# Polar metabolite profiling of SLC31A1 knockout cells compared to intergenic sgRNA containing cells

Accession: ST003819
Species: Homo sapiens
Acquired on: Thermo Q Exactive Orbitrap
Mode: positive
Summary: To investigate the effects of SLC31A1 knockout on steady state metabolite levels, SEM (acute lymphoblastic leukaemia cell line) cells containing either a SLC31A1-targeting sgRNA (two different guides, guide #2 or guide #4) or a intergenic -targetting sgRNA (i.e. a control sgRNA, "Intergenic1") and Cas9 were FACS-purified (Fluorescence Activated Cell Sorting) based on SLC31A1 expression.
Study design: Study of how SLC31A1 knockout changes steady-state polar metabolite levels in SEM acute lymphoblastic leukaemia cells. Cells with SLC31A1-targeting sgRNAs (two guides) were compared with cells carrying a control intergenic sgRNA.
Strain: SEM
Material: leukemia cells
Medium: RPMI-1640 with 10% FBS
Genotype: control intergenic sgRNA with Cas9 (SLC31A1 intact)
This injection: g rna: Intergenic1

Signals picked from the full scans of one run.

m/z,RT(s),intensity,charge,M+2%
278.087,658,3.1e6,1,-
508.003,659,2.1e7,1,3
529.970,659,2.5e6,1,16
172.060,660,3.0e6,1,-
236.076,661,2.2e7,1,1
261.071,665,2.4e6,1,-
284.097,666,1.4e7,1,-
219.050,666,4.7e6,1,-
330.103,667,4.2e6,1,-
249.060,667,2.3e6,1,-
314.108,668,1.8e7,1,-
335.058,668,3.2e6,1,-
228.050,668,3.1e6,1,-
206.066,670,1.5e7,1,1
142.050,671,3.5e6,1,-
210.061,673,7.1e6,1,-
231.011,674,2.5e6,1,-
180.050,675,4.2e6,1,-
191.066,676,3.5e6,1,-
710.076,680,3.4e6,-,-
258.061,683,3.0e6,1,-
134.045,683,2.9e6,-,-
177.051,683,2.6e6,1,-
264.071,685,2.1e7,1,2
251.087,686,4.1e6,1,-
709.790,686,2.8e6,-,-
710.219,687,2.6e6,-,-
305.097,688,4.7e6,1,-
709.933,688,3.5e6,-,-
242.642,690,3.4e6,-,-
199.108,695,5.7e6,1,-
260.040,697,2.8e6,1,-
271.056,700,3.6e6,1,5
126.055,701,2.5e6,1,-
144.066,701,2.3e6,1,-
180.087,702,2.7e7,-,-
162.076,709,2.4e7,-,-
278.087,710,3.5e7,1,2
239.139,716,2.6e6,-,-
210.061,723,9.3e6,1,1
193.034,723,5.0e6,1,-
175.024,723,2.6e6,1,-
215.016,726,4.7e6,1,-
264.071,733,2.4e6,1,-
250.056,739,2.5e6,1,-
245.027,741,3.2e6,1,-
155.081,747,3.5e6,-,-
166.071,769,3.4e6,-,-
104.071,770,3.1e6,-,-
215.102,789,3.0e6,1,-
185.092,806,2.8e6,-,-
155.127,827,4.7e6,-,-
137.103,828,3.2e6,-,-
344.058,830,1.5e7,1,3
322.076,830,1.4e7,1,2
360.032,830,3.0e6,1,6
245.113,838,4.0e6,1,-
158.092,855,2.2e6,-,-
113.071,858,6.9e6,-,-
175.119,860,1.3e8,1,-
185.127,862,5.7e7,-,-
184.124,862,2.6e6,-,-
104.071,918,2.9e6,-,-
234.077,1072,3.6e6,1,5
208.938,1083,7.0e6,-,-
530.828,1083,5.1e6,-,-
570.846,1083,5.1e6,-,-
676.809,1083,3.9e6,-,-
548.865,1083,3.2e6,-,-
128.953,1084,4.7e8,1,1
234.918,1084,1.1e8,1,1
274.910,1084,1.1e8,1,2
340.881,1084,6.0e7,1,2
168.946,1084,3.7e7,1,-
318.900,1084,1.3e7,-,-
552.810,1084,1.2e7,1,4
402.882,1084,1.2e7,1,3
486.864,1084,6.1e6,1,-
508.846,1084,6.0e6,-,-
658.773,1084,5.1e6,1,-
654.828,1084,4.5e6,1,6
614.809,1084,3.8e6,1,-
632.846,1084,3.8e6,1,-
716.828,1084,2.8e6,1,8
906.774,1084,2.4e6,-,-
486.838,1085,1.5e7,-,-
424.864,1085,1.1e7,1,4
464.882,1085,5.0e6,1,4
592.828,1085,4.7e6,1,5
636.791,1085,3.6e6,1,-
358.892,1085,3.6e6,1,-
738.810,1085,3.2e6,-,-
822.792,1085,2.7e6,1,-
380.899,1085,2.7e6,1,-
446.846,1086,2.6e7,1,-
296.918,1086,6.7e6,1,-
252.928,1086,5.2e6,-,-
314.902,1086,5.1e6,-,-
592.802,1086,4.9e6,1,11
128.958,1086,3.6e6,-,-
